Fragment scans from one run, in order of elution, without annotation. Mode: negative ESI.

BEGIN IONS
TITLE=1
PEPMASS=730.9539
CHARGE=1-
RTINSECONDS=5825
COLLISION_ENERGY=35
218.8095 14
281.0751 100
319.1418 14
330.9926 28
341.3729 16
369.1926 13
381.0463 22
400.0668 14
402.3483 11
431.1088 11
479.7421 19
481.1357 10
499.7665 17
521.4598 14
530.9154 18
575.1558 11
581.1561 46
605.7733 13
615.3462 13
622.9416 12
646.2712 13
661.7502 19
683.2918 20
686.4576 16
694.3577 27
712.5700 17
713.7922 35
729.3011 11
END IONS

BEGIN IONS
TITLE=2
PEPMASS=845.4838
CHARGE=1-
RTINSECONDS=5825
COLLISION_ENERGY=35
553.4047 5
554.5285 12
682.4030 7
699.5549 26
700.4952 100
782.0490 6
END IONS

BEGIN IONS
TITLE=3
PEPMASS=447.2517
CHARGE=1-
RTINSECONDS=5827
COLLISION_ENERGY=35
279.2285 100
END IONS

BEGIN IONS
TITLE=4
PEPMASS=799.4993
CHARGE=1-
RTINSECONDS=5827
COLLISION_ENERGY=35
311.2743 5
413.4268 59
431.3295 37
487.3094 90
505.2553 100
707.5851 4
725.5579 10
739.4683 7
778.9895 5
781.5831 4
END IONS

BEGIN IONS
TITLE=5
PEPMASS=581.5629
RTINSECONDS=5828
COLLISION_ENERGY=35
281.1782 19
293.7205 6
331.1288 19
339.2667 6
359.8757 5
380.8909 16
407.1709 5
411.1044 6
431.0224 10
442.5406 4
467.5014 5
491.1722 6
493.3173 23
495.5166 15
501.4521 9
518.1821 12
519.5651 23
520.8656 13
521.6147 15
523.0356 11
523.7374 10
535.4895 23
537.3592 36
539.4492 5
545.2986 7
547.5876 24
563.4669 100
564.3646 20
END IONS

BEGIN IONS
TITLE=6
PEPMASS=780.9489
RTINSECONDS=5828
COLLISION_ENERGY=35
268.9899 10
281.1346 22
331.2089 18
431.1159 11
492.6776 8
525.0405 5
550.8788 5
676.9035 14
695.9633 8
702.0403 5
712.1685 6
714.9922 7
720.3937 9
721.7929 6
722.9488 6
723.6496 5
734.7598 5
736.2264 6
744.6274 7
760.9405 13
762.5280 100
763.3800 8
END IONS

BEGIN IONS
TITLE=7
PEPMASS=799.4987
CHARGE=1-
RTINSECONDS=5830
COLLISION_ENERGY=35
413.2860 51
431.3024 36
487.3313 85
505.3638 100
725.4394 19
END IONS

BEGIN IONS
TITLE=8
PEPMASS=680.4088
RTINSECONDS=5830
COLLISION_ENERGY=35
211.1957 11
249.2211 14
277.3064 68
278.2190 46
381.2241 9
401.0240 8
415.1688 9
419.2142 10
420.2131 11
430.7089 24
447.2777 15
480.8815 22
513.0922 9
515.9147 9
533.3206 10
561.9238 11
590.2817 10
617.6750 18
619.5266 14
620.4846 27
621.6889 8
634.9464 11
635.7640 61
636.4867 33
637.2292 8
644.6611 10
661.6304 100
662.7018 23
END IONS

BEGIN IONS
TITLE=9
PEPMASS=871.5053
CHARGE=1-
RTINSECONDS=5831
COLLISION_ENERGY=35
253.3190 9
279.3268 13
295.2219 12
311.3550 8
329.4071 8
349.0235 7
379.0212 50
397.1516 100
441.0319 8
457.4432 7
493.2075 7
515.2678 11
537.1644 8
577.5377 13
591.1461 60
608.7499 66
626.3827 9
658.9292 51
677.3763 7
743.0240 11
755.3940 7
766.9097 9
781.1420 16
788.2019 9
801.5384 8
804.6008 8
811.8304 12
824.5286 8
END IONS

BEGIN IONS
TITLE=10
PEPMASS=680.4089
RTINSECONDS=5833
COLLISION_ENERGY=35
219.0332 6
277.2151 41
319.1419 7
380.7978 15
401.7433 7
418.9955 6
420.4595 8
431.0325 7
447.2520 10
481.0609 6
513.2751 8
533.7097 7
548.2020 6
558.6057 7
576.3781 14
577.5789 9
583.1984 6
591.4217 14
592.8618 6
605.2559 8
617.6949 19
619.5450 23
635.7255 12
636.4191 26
643.5334 9
661.5606 100
662.4426 41
663.3135 7
END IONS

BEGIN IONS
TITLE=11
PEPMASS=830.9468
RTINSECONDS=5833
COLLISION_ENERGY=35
255.3035 38
280.9811 27
330.9980 53
373.1515 43
381.1964 31
481.0390 86
484.2720 21
499.2421 30
519.5869 50
537.1474 61
631.2418 20
647.4766 27
654.7833 24
688.8692 27
696.6585 32
702.4444 20
710.7509 25
716.4863 20
757.2839 32
769.7423 40
770.4886 24
776.4216 52
784.8480 46
786.9304 30
790.6064 95
794.5599 27
812.6749 100
815.1271 28
END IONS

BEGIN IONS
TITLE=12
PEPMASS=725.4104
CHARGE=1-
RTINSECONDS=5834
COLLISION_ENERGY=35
343.0557 17
359.3725 13
429.0688 13
453.8514 14
471.4627 12
479.2932 16
493.5529 13
523.6227 14
544.2668 14
545.5048 12
549.4877 10
593.6157 15
622.1652 12
641.5735 12
644.5764 37
664.6727 16
666.5967 14
667.3871 28
670.0317 11
679.1859 100
681.3977 22
687.5778 16
691.6003 15
693.4644 20
705.1779 37
706.1940 37
707.4589 59
708.3968 10
END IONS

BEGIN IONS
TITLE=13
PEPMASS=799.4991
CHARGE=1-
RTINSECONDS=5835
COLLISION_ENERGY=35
267.3366 5
285.1555 4
294.2095 5
311.3862 5
413.3269 33
414.2699 28
431.2429 26
432.4758 11
487.3865 61
488.3616 100
505.3211 99
506.4205 85
523.4769 10
559.1741 6
708.4258 7
726.2817 14
740.4520 19
753.5657 9
782.4711 10
END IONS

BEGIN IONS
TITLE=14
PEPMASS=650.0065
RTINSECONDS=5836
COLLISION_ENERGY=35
215.1181 54
231.1187 10
311.3646 7
313.0812 10
370.2369 7
452.2772 16
492.7949 14
514.3642 8
531.8257 7
565.3066 7
575.5173 14
582.0053 8
585.5903 11
588.1248 18
589.6293 24
590.7352 19
591.5131 41
603.1398 12
604.3633 7
605.4051 47
606.3267 37
607.0573 7
613.4644 39
614.4172 16
619.4182 8
630.8661 7
631.6907 100
632.6384 34
END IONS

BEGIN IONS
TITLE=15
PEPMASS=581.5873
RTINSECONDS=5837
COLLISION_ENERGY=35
281.0153 32
331.2336 13
339.3679 8
369.0849 10
380.9730 17
395.2626 9
399.3086 10
421.5145 9
449.3500 8
477.3466 13
493.4854 8
505.4478 10
512.9751 8
518.3376 12
519.8415 17
521.7147 14
523.4868 22
527.2991 10
535.3316 30
536.2694 22
537.4766 62
538.5622 32
539.4878 10
545.4201 13
547.6444 12
551.5010 15
563.4219 100
564.7809 16
END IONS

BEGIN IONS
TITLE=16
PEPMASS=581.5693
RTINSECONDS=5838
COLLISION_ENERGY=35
330.7484 7
380.7692 12
399.3289 7
423.3535 7
465.3683 11
467.4388 7
473.6773 10
481.2288 7
487.4397 9
491.2527 8
492.8455 9
493.4510 8
507.3526 15
513.0609 14
519.6214 17
521.3325 32
523.4744 30
535.5058 8
537.3027 33
538.2003 9
545.7323 7
546.5444 6
547.5505 12
551.6581 9
562.8070 14
563.5577 100
564.6827 16
567.3893 12
END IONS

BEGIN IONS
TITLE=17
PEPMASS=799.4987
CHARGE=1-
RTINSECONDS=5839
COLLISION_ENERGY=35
269.1013 4
285.2202 7
369.3259 4
413.2675 30
414.3345 33
431.2823 22
432.2686 12
487.2979 80
488.3727 85
505.3879 97
506.3738 100
726.6074 6
740.4069 12
756.2573 7
782.7113 6
END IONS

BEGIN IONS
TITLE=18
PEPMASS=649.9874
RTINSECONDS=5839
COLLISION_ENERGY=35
215.1351 35
285.2135 8
397.3497 6
434.4858 9
435.5233 6
452.3205 11
459.0049 6
481.2007 5
522.0423 7
549.5342 7
551.3378 11
565.5914 12
581.3633 5
587.7097 24
588.6779 14
589.6340 15
591.5243 34
593.5681 6
595.6005 9
603.5058 6
605.0911 60
605.9420 38
613.5850 14
618.4241 5
619.7513 7
622.0098 10
631.4102 100
632.3188 42
END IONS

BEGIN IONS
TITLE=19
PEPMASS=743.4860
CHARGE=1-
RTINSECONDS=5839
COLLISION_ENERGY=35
255.2378 13
277.1310 5
279.2114 24
335.4014 5
414.4494 5
507.3512 17
508.3994 53
509.3734 50
599.4243 5
681.0371 100
701.2607 5
727.3522 12
END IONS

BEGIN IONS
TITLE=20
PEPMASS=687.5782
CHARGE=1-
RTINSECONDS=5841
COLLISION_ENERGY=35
641.5821 100
643.1128 11
669.4708 9
END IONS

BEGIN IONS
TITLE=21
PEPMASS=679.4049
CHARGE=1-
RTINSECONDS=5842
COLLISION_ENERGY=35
211.2462 31
249.2044 12
277.2829 40
401.3841 4
415.4700 6
419.1321 13
423.1184 5
429.1356 16
447.2241 13
513.1366 7
535.2656 7
575.2322 4
583.7352 5
591.3867 8
605.1273 12
616.7454 5
617.9575 4
619.6895 6
621.6630 11
633.4153 18
635.1072 100
643.2658 7
659.1901 6
660.7500 20
661.4089 37
END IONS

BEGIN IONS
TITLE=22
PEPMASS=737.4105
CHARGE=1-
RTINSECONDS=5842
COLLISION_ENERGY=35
278.2310 5
477.3597 4
509.5608 5
514.1929 5
519.4626 6
649.4095 7
677.7630 4
678.6159 7
680.0988 4
680.9365 4
691.1561 20
692.2796 100
719.6202 21
720.5562 19
END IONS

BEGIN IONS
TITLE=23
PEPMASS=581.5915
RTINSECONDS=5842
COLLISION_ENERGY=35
281.1351 12
313.2350 5
327.2232 6
381.0980 10
481.2527 6
483.0392 8
493.4713 18
497.0335 7
497.7009 6
507.4485 7
517.5598 5
519.7651 6
521.2329 20
523.5472 8
525.0381 4
527.7767 4
535.1210 27
537.3879 44
538.3432 5
543.1559 9
545.2289 4
547.6569 4
561.1567 6
562.1260 9
563.3904 100
564.6339 9
END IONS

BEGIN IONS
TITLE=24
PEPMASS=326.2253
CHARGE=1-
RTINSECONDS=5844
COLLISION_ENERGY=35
135.0048 100
174.1316 25
175.0558 16
183.0563 13
184.1781 5
188.9914 15
239.2105 5
242.1590 25
281.2593 5
282.3154 10
307.2667 10
307.9561 13
END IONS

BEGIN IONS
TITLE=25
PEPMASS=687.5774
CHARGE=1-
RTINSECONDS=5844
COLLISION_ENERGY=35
641.6300 100
643.4180 7
669.3718 5
END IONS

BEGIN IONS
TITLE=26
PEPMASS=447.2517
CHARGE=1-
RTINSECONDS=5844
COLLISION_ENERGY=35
279.2562 39
280.3491 100
END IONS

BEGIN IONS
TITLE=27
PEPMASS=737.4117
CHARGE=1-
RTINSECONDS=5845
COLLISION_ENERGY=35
455.7412 5
649.9180 4
666.1703 5
675.5707 5
691.2387 6
692.2778 100
693.6000 12
694.4055 6
701.8607 8
707.6666 4
719.5526 27
720.6338 14
END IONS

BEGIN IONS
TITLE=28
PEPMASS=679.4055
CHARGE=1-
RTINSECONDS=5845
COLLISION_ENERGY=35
211.1412 12
249.0615 7
253.2055 4
263.2298 5
277.2723 14
401.3651 10
419.3549 5
447.1964 20
549.5574 8
591.4083 8
593.1318 4
616.6657 10
617.7646 5
621.2618 6
635.1334 100
643.6982 4
661.2855 56
END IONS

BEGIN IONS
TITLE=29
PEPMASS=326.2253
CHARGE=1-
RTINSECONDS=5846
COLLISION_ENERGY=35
107.1464 6
134.9594 100
174.0278 16
174.9145 8
183.0418 13
184.0997 9
189.1395 19
242.2568 17
257.2811 25
258.1810 7
281.3492 11
282.3136 7
307.3199 13
308.3444 14
END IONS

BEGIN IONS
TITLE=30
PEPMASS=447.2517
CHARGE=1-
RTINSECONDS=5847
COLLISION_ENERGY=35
280.2914 100
END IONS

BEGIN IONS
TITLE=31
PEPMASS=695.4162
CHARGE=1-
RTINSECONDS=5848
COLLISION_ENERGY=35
393.3494 10
503.2255 5
575.4642 5
592.4848 10
604.3661 6
605.5090 6
615.6011 5
629.1536 6
630.9219 100
632.8444 5
633.7069 17
635.3939 29
645.4947 4
649.2993 8
650.4933 6
651.5618 9
653.7505 5
674.8605 4
676.5616 26
677.7473 26
END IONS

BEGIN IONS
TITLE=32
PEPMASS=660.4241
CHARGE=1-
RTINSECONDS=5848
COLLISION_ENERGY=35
201.2202 100
253.1529 5
279.2581 89
312.0184 5
324.3492 8
476.3436 47
486.4202 5
494.8585 4
578.0942 5
586.1719 7
600.0377 10
601.3734 5
614.2394 15
615.6287 9
617.5840 8
641.2016 7
642.2440 13
643.2631 6
END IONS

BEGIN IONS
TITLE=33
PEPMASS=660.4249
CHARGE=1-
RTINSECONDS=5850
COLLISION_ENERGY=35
201.1571 75
279.3271 100
476.2738 33
555.1751 5
576.3535 13
592.4501 6
600.4561 10
615.6325 8
616.9520 6
617.5974 7
640.8010 9
642.0104 7
642.8417 4
END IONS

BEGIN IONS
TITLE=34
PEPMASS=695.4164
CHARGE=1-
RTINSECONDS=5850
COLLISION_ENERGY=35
393.2895 6
461.3771 5
476.1917 4
489.4532 9
584.8690 4
631.0804 100
632.6929 8
635.8348 17
651.5829 11
659.7141 6
661.5650 4
665.7784 7
675.0982 6
676.5889 29
677.5417 34
END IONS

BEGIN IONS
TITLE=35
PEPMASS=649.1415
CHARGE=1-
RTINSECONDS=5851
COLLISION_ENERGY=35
388.1913 5
505.7982 4
515.4608 7
527.3277 5
550.9091 4
559.7399 5
564.4990 5
575.7368 4
587.5722 24
589.1098 10
591.8125 13
594.4261 8
603.2296 13
604.1962 15
605.1611 100
611.6238 4
613.0625 9
620.7956 5
630.6257 34
631.5738 20
END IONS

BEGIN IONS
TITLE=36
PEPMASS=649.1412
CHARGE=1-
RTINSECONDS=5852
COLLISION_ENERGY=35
339.3819 5
354.7490 4
452.6587 4
459.4686 4
519.8091 5
535.1411 5
545.6548 4
556.7100 5
561.3486 6
569.8109 5
587.6513 19
591.8000 8
603.6362 13
605.0947 100
605.8693 11
608.3133 4
631.0859 28
631.8270 5
638.4067 8
END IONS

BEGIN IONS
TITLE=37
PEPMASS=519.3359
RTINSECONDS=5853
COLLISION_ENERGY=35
265.1378 13
457.3149 6
475.3088 29
476.5248 10
501.4017 100
502.5032 30
503.3903 31
504.3333 14
END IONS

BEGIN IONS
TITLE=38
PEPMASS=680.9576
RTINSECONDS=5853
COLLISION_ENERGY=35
214.1704 9
219.0853 11
268.8125 13
275.0525 10
338.2756 12
381.0947 13
399.2386 14
430.2059 16
443.3051 16
481.1016 18
495.7065 11
501.3882 15
519.1369 16
550.7513 18
593.6442 9
596.2723 15
609.8427 10
612.1301 10
620.3853 14
621.4843 34
622.6892 10
634.4007 37
635.1312 9
636.1423 27
637.2986 27
661.0803 19
662.5422 33
663.6387 100
END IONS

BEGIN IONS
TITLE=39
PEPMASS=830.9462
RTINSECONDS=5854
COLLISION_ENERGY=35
319.0253 16
331.0529 44
336.1408 19
468.8538 32
486.5676 16
496.3917 21
560.3121 33
577.4624 73
581.0390 31
631.1393 75
635.4927 28
638.5209 23
739.4379 34
743.7387 19
746.0274 28
751.1813 17
756.1625 16
762.8203 45
769.7631 23
784.0133 51
792.5651 24
795.7419 31
796.7975 28
812.1916 100
812.9404 39
813.7759 71
815.5070 49
827.3926 31
END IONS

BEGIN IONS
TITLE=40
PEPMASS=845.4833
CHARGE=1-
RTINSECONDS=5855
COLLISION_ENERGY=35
535.5139 4
553.5673 17
681.5897 7
699.4540 100
781.0042 16
END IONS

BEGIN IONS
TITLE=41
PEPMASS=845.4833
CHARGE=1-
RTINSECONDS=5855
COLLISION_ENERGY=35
536.4677 5
553.5408 9
554.5886 11
682.5725 4
699.4566 27
700.5517 100
END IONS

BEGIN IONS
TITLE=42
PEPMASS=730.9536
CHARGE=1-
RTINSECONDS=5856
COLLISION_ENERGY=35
279.2830 17
281.0255 85
331.0551 91
380.9429 81
419.1763 18
431.0407 23
463.8246 21
465.8011 16
468.3859 20
481.0342 33
499.4413 16
507.1259 19
530.9359 39
563.3152 39
596.1213 28
605.2684 19
623.1960 24
662.2737 22
684.0778 19
686.4370 39
687.3591 19
690.9786 23
695.5020 54
696.4554 22
711.1524 28
712.7680 100
713.5956 25
714.6740 23
END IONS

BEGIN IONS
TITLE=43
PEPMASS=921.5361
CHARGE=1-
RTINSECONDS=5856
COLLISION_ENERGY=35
413.4979 7
415.4320 8
431.3991 4
487.4026 10
489.4035 10
505.4016 11
507.3350 11
757.4689 8
775.4388 100
END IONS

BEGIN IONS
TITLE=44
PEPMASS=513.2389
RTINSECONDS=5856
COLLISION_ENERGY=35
249.2341 14
277.2714 7
332.9062 8
335.2996 8
351.2153 100
423.3000 43
439.2457 7
450.7062 5
453.1329 13
467.1879 8
469.5084 4
477.4203 5
493.0173 12
494.3945 11
495.3834 29
END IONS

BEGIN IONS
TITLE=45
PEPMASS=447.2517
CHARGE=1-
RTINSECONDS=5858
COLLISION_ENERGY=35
279.2493 100
END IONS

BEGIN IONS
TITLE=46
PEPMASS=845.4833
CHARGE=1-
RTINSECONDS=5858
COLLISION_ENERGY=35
553.4872 18
681.4062 6
699.4904 100
781.0314 8
END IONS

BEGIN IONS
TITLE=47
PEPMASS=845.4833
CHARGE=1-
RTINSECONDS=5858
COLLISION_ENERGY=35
536.5305 4
553.4811 10
554.5045 13
682.5021 9
699.4952 42
700.4178 100
781.9485 4
END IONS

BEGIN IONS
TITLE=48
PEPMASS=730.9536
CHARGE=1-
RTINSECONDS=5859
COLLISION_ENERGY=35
219.0421 51
280.9496 75
318.8890 26
331.0759 57
379.8947 25
381.1301 44
430.9598 38
480.9612 84
490.6544 67
530.3721 35
563.4697 29
571.4978 34
582.9842 30
599.8565 32
642.2239 29
643.8104 33
656.0787 30
671.1570 51
683.9911 46
686.4910 89
694.5885 80
699.7103 26
703.5439 30
710.0515 33
710.9288 49
712.5595 55
713.4778 100
714.9161 34
END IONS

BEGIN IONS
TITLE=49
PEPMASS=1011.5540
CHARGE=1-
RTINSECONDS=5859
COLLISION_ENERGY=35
379.3217 27
447.3629 20
503.3034 70
576.6470 44
620.4717 35
639.6622 20
667.6434 61
688.2221 48
695.7308 29
720.1693 94
829.3081 67
858.7371 23
881.8239 31
885.2163 37
943.2148 18
951.4910 68
965.5837 56
970.9000 100
990.9023 54
993.4261 37
END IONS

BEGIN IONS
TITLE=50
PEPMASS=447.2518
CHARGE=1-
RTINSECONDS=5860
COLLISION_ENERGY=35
279.2708 100
END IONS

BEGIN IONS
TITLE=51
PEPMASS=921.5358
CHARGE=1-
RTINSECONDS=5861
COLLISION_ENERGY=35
431.4716 6
433.3465 9
487.4291 7
489.4087 10
505.4210 8
507.4374 16
757.4764 8
775.5235 100
END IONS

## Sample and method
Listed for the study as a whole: Petroselinum crispum, blank sample
Mass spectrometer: LTQ-FT (Thermo Fisher Scientific)
Run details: organism: Petroselinum crispum; cultivar: Paramount; tissue: shoot; treatment: greenhouse grown
Project: LC-MS analysis of parsley
